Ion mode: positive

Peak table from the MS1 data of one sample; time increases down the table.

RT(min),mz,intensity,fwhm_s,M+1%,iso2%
16.70,492.436,1.1e2,10,-,-
16.70,557.430,1.0e2,4,-,-
16.70,599.476,8.7e1,4,-,-
16.70,477.396,8.3e1,7,-,-
16.70,497.464,8.2e1,13,-,-
16.70,616.433,7.6e1,9,-,-
16.70,663.626,6.3e1,5,-,-
16.70,675.624,5.2e1,3,-,-
16.70,665.659,5.0e1,5,-,-
16.70,528.525,3.7e1,3,-,-
16.70,511.374,3.6e1,7,-,-
16.71,579.536,1.3e2,4,-,-
16.71,630.565,1.3e2,21,-,-
16.71,539.510,1.1e2,20,-,-
16.71,585.475,1.0e2,15,-,-
16.71,660.611,9.9e1,3,-,-
16.71,449.369,8.6e1,9,-,-
16.71,569.567,7.4e1,18,-,-
16.71,712.602,7.2e1,6,-,-
16.71,705.504,6.4e1,12,-,-
16.72,540.522,1.3e2,8,-,-
16.72,626.528,1.1e2,8,-,-
16.72,498.491,9.2e1,24,-,-
16.72,470.444,7.3e1,5,-,-
16.72,790.586,5.4e1,6,-,-
16.72,747.535,5.0e1,4,-,-
16.73,503.404,1.1e2,3,-,-
16.73,638.624,8.7e1,4,-,-
16.73,462.385,7.7e1,18,-,-
16.73,706.675,6.8e1,5,-,-
16.73,411.341,6.5e1,7,-,-
16.73,369.308,5.2e1,12,-,-
16.73,760.550,4.5e1,6,-,-
16.73,642.548,1.1e2,5,-,-
16.73,521.465,9.9e1,7,-,-
16.73,633.585,9.7e1,3,-,-
16.73,701.545,8.0e1,8,-,-
16.73,502.407,7.8e1,8,-,-
16.73,514.405,5.7e1,4,-,-
16.73,407.332,5.5e1,4,-,-
16.73,773.590,3.9e1,4,-,-
16.74,452.396,1.1e2,2,-,-
16.74,629.521,9.6e1,8,-,-
16.74,664.650,8.3e1,5,-,-
16.74,649.612,7.8e1,8,-,-
16.74,686.629,6.8e1,8,-,-
16.74,408.350,6.5e1,15,-,-
16.74,702.665,6.0e1,14,-,-
16.74,707.463,4.1e1,5,-,-
16.75,598.515,1.3e2,5,-,-
16.75,543.424,1.0e2,6,-,-
16.75,435.352,7.0e1,12,-,-
16.75,718.678,4.2e1,4,-,-
16.76,507.450,1.2e2,7,-,-
16.76,504.425,1.0e2,5,-,-
16.76,464.407,1.0e2,5,-,-
16.76,478.420,9.6e1,9,-,-
16.76,678.645,8.0e1,4,-,-
16.76,545.461,8.0e1,10,-,-
16.76,443.330,7.7e1,4,-,-
16.76,368.301,5.8e1,22,-,-
16.76,683.592,5.6e1,3,-,-
16.76,352.300,4.0e1,13,-,-
16.77,636.614,1.3e2,10,-,-
16.77,542.429,1.3e2,8,-,-
16.77,644.584,1.2e2,20,-,-
16.77,438.372,1.0e2,4,-,-
16.77,437.362,1.0e2,4,-,-
16.77,423.344,9.0e1,13,-,-
16.77,744.542,8.1e1,5,-,-
16.77,470.447,6.0e1,4,-,-
16.77,402.282,4.9e1,16,-,-
16.77,720.691,4.4e1,3,-,-
16.77,577.372,3.8e1,4,-,-
16.77,182.188,3.5e1,8,-,-
16.78,573.460,1.4e2,4,-,-
16.78,546.475,1.2e2,4,-,-
16.78,515.403,8.6e1,5,-,-
16.78,658.604,7.6e1,10,-,-
16.78,381.312,6.9e1,19,-,-
16.78,486.386,6.2e1,5,-,-
16.78,433.332,4.8e1,6,-,-
16.79,579.543,1.3e2,5,-,-
16.79,535.471,1.2e2,8,-,-
16.79,698.587,1.1e2,11,-,-
16.79,475.377,8.8e1,20,-,-
16.79,710.620,6.5e1,6,-,-
16.79,448.365,6.4e1,9,-,-
16.79,742.612,6.1e1,4,-,-
16.79,457.348,5.2e1,6,-,-
16.79,749.531,5.0e1,9,-,-
16.79,417.309,4.9e1,3,-,-
16.79,674.487,3.8e1,4,-,-
16.79,533.463,1.1e2,36,-,-
16.79,369.314,5.6e1,5,-,-
16.80,640.559,1.2e2,6,-,-
16.80,547.473,9.6e1,5,-,-
16.80,627.520,9.1e1,3,-,-
16.80,498.482,8.3e1,13,-,-
16.80,852.222,7.8e1,5,51,-
16.80,425.365,7.0e1,3,-,-
16.80,429.308,6.9e1,17,-,-
16.80,217.103,6.9e1,18,-,-
16.80,699.563,6.6e1,7,-,-
16.80,483.448,6.0e1,4,-,-
16.80,402.287,5.5e1,5,-,-
16.80,354.283,5.4e1,13,-,-
16.80,421.341,5.4e1,11,-,-
16.80,434.356,4.6e1,9,-,-
16.80,591.382,4.0e1,5,-,-
16.81,379.297,1.2e2,50,-,-
16.81,491.406,1.1e2,9,-,-
16.81,481.422,1.1e2,4,-,-
16.81,577.524,1.1e2,6,-,-
16.81,450.385,8.9e1,8,-,-
16.81,513.400,8.3e1,21,-,-
16.81,652.638,8.2e1,7,-,-
16.81,699.580,8.0e1,5,-,-
16.81,541.418,7.3e1,4,-,-
16.81,411.356,7.3e1,11,-,-
16.81,484.476,6.6e1,13,-,-
16.81,651.630,6.4e1,3,-,-
16.81,865.230,3.7e1,2,-,-
16.82,441.345,1.3e2,3,-,-
16.82,684.562,1.3e2,9,-,-
16.82,603.525,1.2e2,5,-,-
16.82,530.433,1.2e2,11,-,-
16.82,527.415,1.1e2,11,-,-
16.82,850.215,1.1e2,5,-,-
16.82,437.368,9.4e1,20,-,-
16.82,540.419,8.5e1,14,-,-
16.82,690.642,8.3e1,5,-,-
16.82,660.463,5.6e1,4,-,-
16.82,102.091,5.5e1,12,-,-
16.83,438.376,1.3e2,14,-,-
16.83,595.572,1.3e2,13,-,-
16.83,642.557,1.2e2,5,-,-
16.83,557.446,1.2e2,10,-,-
16.83,662.632,1.1e2,4,-,-
16.83,657.540,1.0e2,4,-,-
16.83,744.559,8.7e1,7,66,-
16.83,516.429,8.3e1,4,-,-
16.83,671.554,7.7e1,4,-,-
16.83,666.667,6.0e1,4,-,-
16.83,556.564,4.9e1,21,-,-
16.83,730.666,4.8e1,6,-,-
16.83,533.351,4.5e1,5,-,-
16.84,540.531,1.3e2,11,38,-
16.84,556.433,1.3e2,6,-,-
16.84,559.462,1.2e2,9,-,-
16.84,659.507,1.1e2,9,-,-
16.84,544.463,1.0e2,3,-,-
16.84,703.533,9.0e1,11,-,-
16.84,726.607,8.0e1,4,-,-
16.84,497.373,7.2e1,8,-,-
16.84,672.501,6.8e1,7,-,-
16.84,693.642,5.4e1,4,-,-
16.84,704.681,4.7e1,5,-,-
16.84,352.294,4.5e1,7,-,-
16.84,195.122,3.7e1,9,-,-
16.84,628.527,1.4e2,6,-,-
16.84,479.413,1.1e2,9,-,-
16.84,487.361,1.0e2,7,-,-
16.84,746.538,9.1e1,16,-,-
16.84,453.392,8.7e1,4,-,-
16.84,638.520,5.2e1,6,-,-
16.84,433.342,4.7e1,3,-,-
16.84,613.175,4.6e1,5,-,-
16.84,349.293,4.4e1,5,-,-
16.84,409.346,3.9e1,3,-,-
16.85,629.527,1.1e2,4,-,-
16.85,613.505,1.0e2,4,-,-
16.85,413.267,9.9e1,6,-,-
16.85,461.366,9.6e1,32,-,-
16.85,599.485,8.4e1,2,-,-
16.85,744.552,8.0e1,4,-,-
16.85,661.487,7.6e1,7,-,-
16.85,471.356,6.0e1,6,-,-
16.85,725.577,5.9e1,4,-,-
16.85,767.627,4.5e1,3,-,-
16.85,420.342,4.3e1,8,-,-
16.86,596.584,1.4e2,8,-,-
16.86,571.450,1.3e2,20,-,-
16.86,584.481,1.3e2,20,-,-
16.86,441.354,1.2e2,5,-,-
16.86,495.444,1.1e2,5,-,-
16.86,657.528,1.0e2,3,-,-
16.86,464.401,9.3e1,9,-,-
16.86,476.402,7.2e1,6,-,-
16.86,419.317,5.7e1,5,-,-
16.86,406.326,4.7e1,5,-,-
16.87,549.492,1.3e2,19,-,-
16.87,493.427,1.2e2,14,-,-
16.87,650.630,1.1e2,24,-,-
16.87,504.433,1.0e2,12,-,-
16.87,415.293,9.2e1,22,-,-
16.87,638.630,7.8e1,3,-,-
16.87,692.664,7.2e1,13,-,-
16.87,652.554,6.6e1,7,-,-
16.87,408.347,6.5e1,10,-,-
